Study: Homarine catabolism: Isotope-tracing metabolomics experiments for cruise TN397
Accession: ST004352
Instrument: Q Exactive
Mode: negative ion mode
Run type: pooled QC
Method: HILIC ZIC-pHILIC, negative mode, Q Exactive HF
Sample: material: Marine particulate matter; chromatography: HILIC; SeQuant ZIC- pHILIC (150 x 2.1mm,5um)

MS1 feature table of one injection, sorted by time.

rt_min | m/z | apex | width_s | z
13.68 | 243.0999 | 6.8e4 | 22 | -
13.68 | 125.0710 | 6.8e4 | 24 | -
13.68 | 141.0295 | 6.6e4 | 51 | -
13.68 | 119.0352 | 6.5e4 | 26 | -
13.68 | 218.0679 | 5.5e4 | 17 | -
13.69 | 171.0668 | 4.7e5 | 33 | -
13.69 | 114.0185 | 1.9e5 | 75 | -
13.69 | 198.0780 | 1.8e5 | 55 | -
13.69 | 119.0604 | 1.7e5 | 26 | -
13.69 | 203.0933 | 9.3e4 | 31 | -
13.69 | 155.0355 | 8.7e4 | 18 | -
13.69 | 143.0354 | 8.2e4 | 33 | -
13.69 | 149.0347 | 7.3e4 | 20 | -
13.69 | 239.1053 | 5.8e4 | 19 | -
13.69 | 137.0710 | 5.8e4 | 21 | -
13.69 | 93.0195 | 5.6e4 | 46 | -
13.69 | 123.0666 | 5.3e4 | 23 | -
13.71 | 72.9919 | 1.2e5 | 77 | -
13.71 | 164.0651 | 5.4e4 | 34 | -
13.72 | 110.0236 | 1.1e5 | 24 | -
13.72 | 84.0272 | 1.1e5 | 26 | -
13.72 | 204.0886 | 9.6e4 | 24 | -
13.72 | 147.0555 | 7.6e4 | 34 | -
13.72 | 171.1383 | 7.4e4 | 6 | -
13.72 | 119.0478 | 6.2e4 | 20 | -
13.72 | 96.0443 | 6.1e4 | 52 | -
13.72 | 199.0620 | 6.1e4 | 39 | -
13.72 | 205.1595 | 5.4e4 | 12 | -
13.72 | 203.0569 | 4.9e4 | 4 | -
13.74 | 160.0620 | 1.4e5 | 36 | -
13.74 | 100.0392 | 1.3e5 | 21 | -
13.75 | 76.0028 | 2.4e5 | 53 | -
13.75 | 137.0459 | 1.2e5 | 35 | -
13.75 | 135.0190 | 6.6e4 | 26 | -
13.75 | 151.0697 | 5.5e4 | 14 | -
13.77 | 135.0666 | 1.4e5 | 30 | -
13.77 | 135.0302 | 1.2e5 | 29 | -
13.77 | 228.0887 | 8.4e4 | 22 | -
13.79 | 118.0399 | 5.8e5 | 34 | -
13.79 | 98.0236 | 3.0e5 | 70 | -
13.79 | 173.0461 | 1.6e5 | 52 | -
13.79 | 142.0401 | 9.8e4 | 35 | -
13.79 | 210.0781 | 9.6e4 | 24 | -
13.79 | 172.0509 | 6.9e4 | 50 | -
13.79 | 99.0552 | 5.5e4 | 9 | -
13.79 | 85.0031 | 5.5e4 | 17 | -
13.80 | 90.0086 | 5.7e5 | 18 | -
13.80 | 95.0239 | 5.5e5 | 54 | -
13.80 | 123.0553 | 5.4e5 | 24 | 1
13.80 | 150.0664 | 5.2e5 | 55 | -
13.80 | 93.0082 | 4.9e5 | 33 | -
13.80 | 157.0511 | 4.8e5 | 55 | -
13.80 | 111.0553 | 4.4e5 | 70 | -
13.80 | 147.0667 | 4.1e5 | 51 | -
13.80 | 99.0188 | 4.1e5 | 66 | -
13.80 | 175.0618 | 3.7e5 | 30 | -
13.80 | 121.0396 | 3.4e5 | 55 | -
13.80 | 149.0459 | 3.1e5 | 20 | -
13.80 | 116.0243 | 2.9e5 | 46 | -
13.80 | 73.0157 | 2.7e5 | 46 | -
13.80 | 144.0558 | 2.6e5 | 33 | -
13.80 | 96.0555 | 2.6e5 | 58 | -
13.80 | 119.0240 | 2.2e5 | 33 | -
13.80 | 161.0460 | 2.0e5 | 30 | -
13.80 | 172.0621 | 2.0e5 | 40 | -
13.80 | 84.0191 | 2.0e5 | 59 | -
13.80 | 187.0619 | 1.8e5 | 56 | -
13.80 | 173.0825 | 1.8e5 | 27 | -
13.80 | 108.0556 | 1.8e5 | 58 | -
13.80 | 134.0713 | 1.7e5 | 32 | -
13.80 | 117.0197 | 1.6e5 | 6 | -
13.80 | 190.0729 | 1.5e5 | 19 | -
13.80 | 138.0299 | 1.3e5 | 43 | -
13.80 | 98.0348 | 1.3e5 | 53 | -
13.80 | 174.0666 | 1.2e5 | 14 | -
13.80 | 162.0777 | 1.2e5 | 21 | -
13.80 | 201.0777 | 1.2e5 | 27 | -
13.80 | 147.0302 | 1.2e5 | 19 | -
13.80 | 112.0393 | 1.0e5 | 38 | -
13.80 | 200.0937 | 1.0e5 | 26 | -
13.80 | 225.0890 | 9.9e4 | 25 | -
13.80 | 191.0569 | 9.8e4 | 25 | -
13.80 | 205.0727 | 9.7e4 | 6 | -
13.80 | 196.0623 | 9.6e4 | 19 | -
13.80 | 159.0304 | 9.3e4 | 15 | -
13.80 | 169.0512 | 8.2e4 | 37 | -
13.80 | 148.0620 | 8.2e4 | 23 | -
13.80 | 200.0573 | 7.5e4 | 31 | -
13.80 | 126.0298 | 7.3e4 | 12 | -
13.80 | 149.0540 | 7.0e4 | 24 | -
13.80 | 80.0242 | 6.7e4 | 29 | -
13.80 | 176.0822 | 6.6e4 | 26 | -
13.80 | 211.0734 | 6.6e4 | 37 | -
13.80 | 167.0567 | 6.3e4 | 15 | -
13.80 | 199.0733 | 6.3e4 | 32 | -
13.80 | 176.0458 | 6.1e4 | 37 | -
13.80 | 165.0407 | 6.0e4 | 18 | -
13.80 | 149.0824 | 5.2e4 | 12 | -
13.82 | 133.0509 | 6.2e5 | 38 | 1
13.82 | 163.0617 | 6.2e5 | 54 | -
13.82 | 66.0085 | 5.4e5 | 27 | -
13.82 | 124.0505 | 5.0e5 | 16 | -
13.82 | 159.0668 | 4.8e5 | 33 | 1
13.82 | 97.0396 | 4.3e5 | 60 | -
13.82 | 65.9973 | 3.8e5 | 58 | -
13.82 | 108.0192 | 3.7e5 | 48 | -
13.82 | 186.0779 | 3.2e5 | 39 | 1
13.82 | 69.0082 | 3.1e5 | 59 | -
13.82 | 138.0663 | 2.9e5 | 59 | -
13.82 | 89.0133 | 2.8e5 | 33 | -
13.82 | 177.0775 | 2.8e5 | 56 | -
13.82 | 189.0776 | 2.8e5 | 27 | -
13.82 | 125.0345 | 2.7e5 | 58 | -
13.82 | 67.0289 | 2.7e5 | 60 | -
13.82 | 146.0714 | 2.6e5 | 56 | -
13.82 | 111.0189 | 2.4e5 | 66 | -
13.82 | 137.0346 | 2.2e5 | 33 | -
13.82 | 113.0345 | 2.1e5 | 63 | -
13.82 | 160.0508 | 2.0e5 | 38 | -
13.82 | 202.0730 | 1.9e5 | 30 | -
13.82 | 104.0242 | 1.8e5 | 16 | -
13.82 | 150.0299 | 1.4e5 | 21 | -
13.82 | 184.0622 | 1.4e5 | 18 | -
13.82 | 139.0503 | 1.3e5 | 33 | -
13.82 | 164.0457 | 1.3e5 | 43 | -
13.82 | 289.0332 | 1.3e5 | 22 | -
13.82 | 164.0821 | 1.3e5 | 10 | -
13.82 | 185.0825 | 1.2e5 | 9 | -
13.82 | 79.0289 | 1.2e5 | 39 | -
13.82 | 158.0464 | 1.2e5 | 27 | -
13.82 | 158.0714 | 1.1e5 | 24 | -
13.82 | 151.0616 | 1.1e5 | 23 | -
13.82 | 156.0558 | 1.0e5 | 25 | -
13.82 | 95.0603 | 9.9e4 | 29 | -
13.82 | 100.0028 | 9.8e4 | 25 | -
13.82 | 117.0447 | 8.4e4 | 28 | -
13.82 | 112.0505 | 5.9e4 | 10 | -
13.82 | 115.0502 | 5.8e4 | 24 | -
13.82 | 201.0889 | 5.5e4 | 21 | -
13.82 | 241.0845 | 5.1e4 | 19 | -
13.82 | 177.0410 | 5.0e4 | 39 | -
13.83 | 61.0173 | 4.7e5 | 5 | -
13.83 | 112.0141 | 7.5e4 | 46 | -
13.83 | 96.0192 | 6.0e4 | 27 | -
13.83 | 178.0728 | 5.1e4 | 26 | -
13.85 | 140.0456 | 1.7e5 | 34 | -
13.85 | 131.0434 | 6.6e4 | 38 | -
13.86 | 183.0669 | 1.2e5 | 33 | -
13.86 | 133.9841 | 1.2e5 | 75 | -
13.86 | 154.0613 | 8.8e4 | 53 | -
13.86 | 188.0935 | 7.1e4 | 36 | -
13.86 | 115.0057 | 6.6e4 | 33 | -
13.88 | 61.0360 | 1.0e5 | 8 | -
13.88 | 241.0117 | 8.6e4 | 8 | -
13.88 | 129.0295 | 8.1e4 | 78 | -
13.89 | 93.0446 | 8.6e4 | 29 | -
13.89 | 97.0032 | 8.4e4 | 37 | -
13.89 | 203.0569 | 6.7e4 | 10 | -
13.89 | 91.0389 | 5.3e4 | 111 | -
13.89 | 83.0432 | 5.2e4 | 7 | -
13.92 | 179.0556 | 2.5e5 | 11 | -
13.92 | 213.0736 | 1.0e5 | 11 | -
13.92 | 115.0137 | 7.5e4 | 9 | -
13.92 | 123.0301 | 7.1e4 | 22 | -
13.92 | 192.9719 | 5.7e4 | 80 | -
13.96 | 61.0271 | 1.1e5 | 22 | -
13.96 | 213.0888 | 7.8e4 | 8 | -
13.96 | 157.0113 | 6.3e4 | 44 | -
13.97 | 99.0188 | 3.8e5 | 8 | -
13.97 | 107.0239 | 3.7e5 | 7 | -
13.97 | 61.1153 | 2.8e5 | 8 | -
13.97 | 190.9742 | 1.5e5 | 67 | -
13.97 | 92.0323 | 1.3e5 | 55 | -
13.97 | 72.0079 | 1.2e5 | 23 | -
13.97 | 61.0363 | 1.2e5 | 20 | -
13.97 | 129.0911 | 1.0e5 | 72 | -
13.97 | 85.0395 | 7.6e4 | 39 | -
13.97 | 149.0822 | 7.5e4 | 8 | -
13.97 | 132.0292 | 7.2e4 | 5 | -
13.97 | 66.0165 | 6.5e4 | 15 | -
13.99 | 141.0005 | 8.0e4 | 111 | -
14.00 | 122.0349 | 6.2e5 | 7 | -
14.00 | 124.0505 | 3.7e5 | 4 | -
14.00 | 134.9809 | 1.3e5 | 72 | -
14.00 | 214.0806 | 1.1e5 | 12 | -
14.00 | 61.0040 | 8.5e4 | 9 | -
14.02 | 76.9902 | 2.9e5 | 87 | -
14.02 | 61.0368 | 9.3e4 | 7 | -
14.02 | 68.0242 | 5.3e4 | 10 | -
14.05 | 75.9934 | 2.4e5 | 121 | -
14.05 | 115.0026 | 5.0e4 | 9 | -
14.08 | 134.0349 | 5.8e5 | 7 | -
14.08 | 130.0400 | 5.4e5 | 7 | -
14.08 | 118.0400 | 5.2e5 | 7 | -
14.08 | 121.0508 | 5.2e5 | 7 | -
14.08 | 90.0086 | 5.1e5 | 4 | -
14.08 | 163.0617 | 4.8e5 | 4 | -
14.08 | 124.0505 | 4.3e5 | 7 | -
14.08 | 107.0239 | 4.2e5 | 7 | -
14.08 | 150.0663 | 4.0e5 | 7 | -
14.08 | 121.0396 | 2.9e5 | 7 | -
14.08 | 117.0182 | 1.1e5 | 33 | -
14.08 | 149.0347 | 5.8e4 | 9 | -
14.11 | 237.1241 | 5.9e4 | 35 | -
14.14 | 172.9761 | 9.5e4 | 60 | -
14.20 | 148.9609 | 2.1e5 | 99 | 1
14.20 | 200.9858 | 6.6e4 | 11 | -
14.24 | 168.9805 | 1.0e5 | 10 | -
14.24 | 191.9750 | 6.7e4 | 43 | -
14.25 | 118.0400 | 3.6e5 | 6 | -
14.25 | 75.9934 | 2.3e5 | 25 | -
14.27 | 132.9833 | 4.1e5 | 111 | -
14.27 | 61.0174 | 3.7e5 | 11 | -
14.27 | 130.0400 | 3.6e5 | 6 | -
14.27 | 133.0509 | 2.9e5 | 6 | -
14.28 | 145.0510 | 5.7e5 | 6 | -
14.28 | 122.0349 | 4.0e5 | 3 | -
14.28 | 134.0349 | 4.0e5 | 6 | -
14.28 | 175.0618 | 2.2e5 | 6 | -
14.30 | 76.9688 | 2.0e5 | 16 | -
14.30 | 156.9422 | 5.5e4 | 16 | -
14.31 | 223.0457 | 9.4e4 | 10 | -
14.31 | 171.1383 | 5.9e4 | 17 | -
14.36 | 61.0029 | 8.1e4 | 11 | -
14.37 | 124.0505 | 2.8e5 | 6 | -
14.41 | 202.0729 | 1.0e5 | 10 | -
14.41 | 259.0226 | 7.1e4 | 21 | -
14.42 | 97.9720 | 5.6e4 | 14 | -
14.44 | 206.9520 | 1.1e5 | 32 | -
14.47 | 124.0505 | 4.6e5 | 6 | -
14.47 | 65.9972 | 3.3e5 | 14 | -
14.47 | 114.0185 | 2.0e5 | 13 | -
14.47 | 140.0454 | 1.3e5 | 5 | -
14.47 | 94.0035 | 1.1e5 | 5 | -
14.47 | 127.0502 | 1.1e5 | 10 | -
14.47 | 201.0777 | 1.0e5 | 6 | -
14.47 | 133.0590 | 9.0e4 | 10 | -
14.47 | 205.0726 | 8.7e4 | 6 | -
14.47 | 162.0777 | 8.6e4 | 5 | -
14.47 | 79.0289 | 8.3e4 | 9 | -
14.47 | 151.0616 | 8.3e4 | 10 | -
14.47 | 119.0604 | 8.2e4 | 10 | -
14.47 | 93.0195 | 5.8e4 | 7 | -
14.47 | 191.0931 | 4.9e4 | 7 | -
14.50 | 135.0301 | 8.5e4 | 9 | -
14.50 | 157.0113 | 6.3e4 | 9 | -
14.51 | 115.0753 | 3.0e5 | 197 | -
14.51 | 87.0075 | 2.0e5 | 234 | -
14.51 | 215.0738 | 1.1e5 | 9 | -
14.51 | 84.0272 | 8.8e4 | 6 | -
14.53 | 113.0345 | 1.7e5 | 6 | -
14.54 | 158.0074 | 4.5e5 | 12 | -
14.54 | 171.0669 | 4.4e5 | 5 | -
14.54 | 66.0084 | 4.1e5 | 5 | -
14.54 | 175.0617 | 3.0e5 | 4 | -
14.54 | 137.9398 | 2.4e5 | 4 | -
14.56 | 93.0083 | 4.8e5 | 6 | -
14.56 | 184.0067 | 3.2e5 | 9 | -
14.60 | 99.0187 | 4.2e5 | 8 | -
14.63 | 61.0175 | 6.1e5 | 9 | -
14.63 | 124.9539 | 4.9e5 | 8 | -
14.63 | 81.9519 | 4.1e5 | 17 | -
14.65 | 84.0080 | 4.4e5 | 20 | -
14.66 | 159.0668 | 5.6e5 | 12 | -
14.66 | 75.0075 | 5.3e5 | 39 | -
14.66 | 294.8907 | 5.2e5 | 11 | -
14.68 | 390.8623 | 5.9e5 | 13 | -
14.68 | 620.8497 | 4.9e5 | 10 | -
14.70 | 100.9591 | 4.7e5 | 17 | -
14.70 | 97.0296 | 3.7e5 | 6 | -
14.70 | 194.7829 | 3.1e5 | 5 | -
14.76 | 232.8741 | 3.9e5 | 22 | -
14.77 | 218.8932 | 3.7e5 | 13 | -
14.79 | 149.0459 | 5.8e5 | 7 | -
14.79 | 67.0289 | 5.8e5 | 15 | -
14.79 | 98.0234 | 5.2e5 | 6 | -
14.83 | 91.0209 | 2.4e5 | 108 | -
14.88 | 61.0367 | 1.7e5 | 10 | -
14.90 | 61.0174 | 6.2e5 | 7 | -
14.90 | 166.0614 | 2.4e5 | 9 | -
14.90 | 185.0826 | 2.0e5 | 11 | -
14.90 | 98.0348 | 1.8e5 | 14 | -
14.91 | 97.0396 | 5.8e5 | 8 | -
14.91 | 99.0187 | 5.5e5 | 6 | -
14.91 | 69.0082 | 5.5e5 | 19 | -
14.91 | 76.0028 | 4.6e5 | 18 | -
14.91 | 87.0440 | 3.4e5 | 561 | -
14.91 | 115.0753 | 3.2e5 | 51 | -
14.91 | 110.0430 | 2.4e5 | 13 | -
14.91 | 96.7120 | 2.1e5 | 6 | -
14.91 | 107.0371 | 2.0e5 | 6 | -
14.91 | 108.0385 | 1.7e5 | 13 | -
14.94 | 76.9686 | 2.1e5 | 6 | -
14.94 | 173.0461 | 2.1e5 | 11 | -
14.96 | 95.9790 | 2.1e5 | 17 | -
14.99 | 118.9409 | 3.8e5 | 15 | -
15.01 | 96.9783 | 1.0e5 | 8 | -
15.02 | 200.0937 | 1.3e5 | 6 | -
15.02 | 188.0573 | 1.2e5 | 8 | -
15.02 | 158.0715 | 1.1e5 | 58 | -
15.02 | 249.9702 | 1.0e5 | 59 | -
15.02 | 213.0890 | 1.0e5 | 13 | -
15.04 | 124.0505 | 5.3e5 | 4 | -
15.04 | 72.9919 | 1.9e5 | 58 | -
15.04 | 100.0028 | 1.2e5 | 6 | -
15.06 | 249.9766 | 3.3e5 | 95 | -
15.06 | 76.9688 | 1.7e5 | 18 | -
15.06 | 92.0494 | 1.5e5 | 159 | -
15.09 | 184.9755 | 1.3e5 | 8 | -
15.12 | 61.0367 | 7.9e4 | 12 | -
15.15 | 191.0191 | 1.9e5 | 12 | -
15.17 | 182.0466 | 6.8e4 | 27 | -
15.17 | 185.0461 | 5.6e4 | 6 | -
15.18 | 103.0290 | 8.2e4 | 17 | -
15.18 | 121.0590 | 7.8e4 | 21 | -
15.18 | 82.9598 | 6.7e4 | 20 | -
15.23 | 124.0505 | 4.7e5 | 4 | -
15.25 | 128.9669 | 1.8e5 | 13 | -
15.25 | 213.0889 | 8.6e4 | 15 | -
15.25 | 229.0842 | 7.0e4 | 7 | -
15.25 | 153.0297 | 6.0e4 | 8 | -
15.25 | 165.0407 | 6.0e4 | 20 | -
15.25 | 178.0727 | 5.5e4 | 7 | -
15.26 | 205.1594 | 5.9e4 | 20 | -
15.26 | 115.0502 | 5.7e4 | 15 | -
15.28 | 98.9547 | 6.2e5 | 17 | -
15.29 | 148.0700 | 4.9e4 | 8 | -
15.31 | 99.0076 | 5.0e4 | 23 | -
15.31 | 97.9720 | 5.0e4 | 12 | -
15.32 | 219.0883 | 5.5e4 | 8 | -
15.34 | 103.9978 | 5.7e4 | 17 | -
15.39 | 138.0299 | 1.7e5 | 38 | -
15.39 | 218.0678 | 5.4e4 | 19 | -
15.40 | 107.0239 | 6.0e5 | 21 | 1
15.40 | 173.0825 | 2.6e5 | 59 | -
15.40 | 108.0556 | 2.2e5 | 69 | -
15.40 | 190.0729 | 2.1e5 | 52 | -
15.40 | 202.0730 | 2.0e5 | 49 | -
15.40 | 120.0192 | 1.8e5 | 23 | -
15.40 | 132.0193 | 1.2e5 | 39 | -
15.40 | 199.0734 | 1.1e5 | 11 | -
15.40 | 179.0568 | 1.1e5 | 9 | -
15.40 | 237.0891 | 9.4e4 | 27 | -
15.40 | 155.0355 | 8.9e4 | 11 | -
15.40 | 93.0446 | 8.0e4 | 50 | -
15.40 | 89.9797 | 7.7e4 | 10 | -
15.40 | 230.1046 | 7.2e4 | 23 | -
15.40 | 207.0882 | 7.1e4 | 43 | -
15.40 | 112.0505 | 6.7e4 | 28 | -
15.40 | 109.0032 | 6.6e4 | 22 | -
15.40 | 127.0139 | 5.7e4 | 40 | -
15.40 | 122.0542 | 4.9e4 | 12 | -
15.42 | 61.0058 | 5.1e4 | 6 | -
15.43 | 194.9302 | 9.4e4 | 19 | -
15.45 | 210.9079 | 6.1e4 | 27 | -
15.45 | 194.9054 | 5.9e4 | 10 | -
15.45 | 109.0508 | 5.2e4 | 25 | -
15.47 | 112.9981 | 1.7e5 | 24 | -
15.47 | 215.0738 | 1.1e5 | 26 | -
15.47 | 85.0283 | 1.1e5 | 113 | -
15.47 | 93.0195 | 9.0e4 | 32 | -
15.47 | 167.0568 | 7.0e4 | 24 | -
15.48 | 210.0591 | 1.8e5 | 26 | -
15.48 | 68.0242 | 9.9e4 | 25 | -
15.48 | 214.0807 | 9.4e4 | 13 | -
15.48 | 96.0192 | 7.6e4 | 48 | -
15.48 | 136.0142 | 5.5e4 | 8 | -
15.48 | 237.1243 | 4.9e4 | 11 | -
15.50 | 107.0369 | 1.4e5 | 13 | -
15.50 | 82.9598 | 6.8e4 | 39 | -
15.51 | 86.0236 | 6.1e5 | 8 | -
15.51 | 93.0083 | 5.7e5 | 37 | -
15.51 | 133.0397 | 2.8e5 | 34 | -
15.51 | 198.0780 | 2.3e5 | 52 | -
15.51 | 133.0590 | 1.8e5 | 54 | -
15.51 | 216.0888 | 1.7e5 | 13 | -
15.51 | 201.0778 | 1.6e5 | 6 | -
15.51 | 183.0670 | 1.3e5 | 40 | -
15.51 | 213.0889 | 1.2e5 | 13 | -
15.51 | 191.0932 | 1.2e5 | 53 | -
15.51 | 156.0558 | 1.1e5 | 33 | -
15.51 | 151.0504 | 1.1e5 | 58 | -
15.51 | 149.0540 | 1.1e5 | 13 | -
15.51 | 225.0890 | 1.0e5 | 48 | -
15.51 | 95.0603 | 1.0e5 | 16 | -
15.51 | 176.0571 | 9.8e4 | 28 | -
15.51 | 112.0141 | 9.4e4 | 19 | -
15.51 | 169.0512 | 8.8e4 | 29 | -
15.51 | 230.1046 | 8.4e4 | 8 | -
15.51 | 177.0411 | 8.4e4 | 53 | -
15.51 | 172.0509 | 8.0e4 | 32 | -
15.51 | 200.0573 | 7.9e4 | 47 | -
15.51 | 97.0031 | 7.2e4 | 41 | -
15.51 | 190.0616 | 6.7e4 | 7 | -
15.51 | 242.1046 | 6.7e4 | 19 | -
15.51 | 149.0347 | 6.4e4 | 54 | -
15.51 | 185.0461 | 6.1e4 | 5 | -
15.51 | 226.0733 | 6.1e4 | 11 | -
15.51 | 187.0732 | 6.0e4 | 16 | -
15.51 | 149.0711 | 5.6e4 | 9 | -
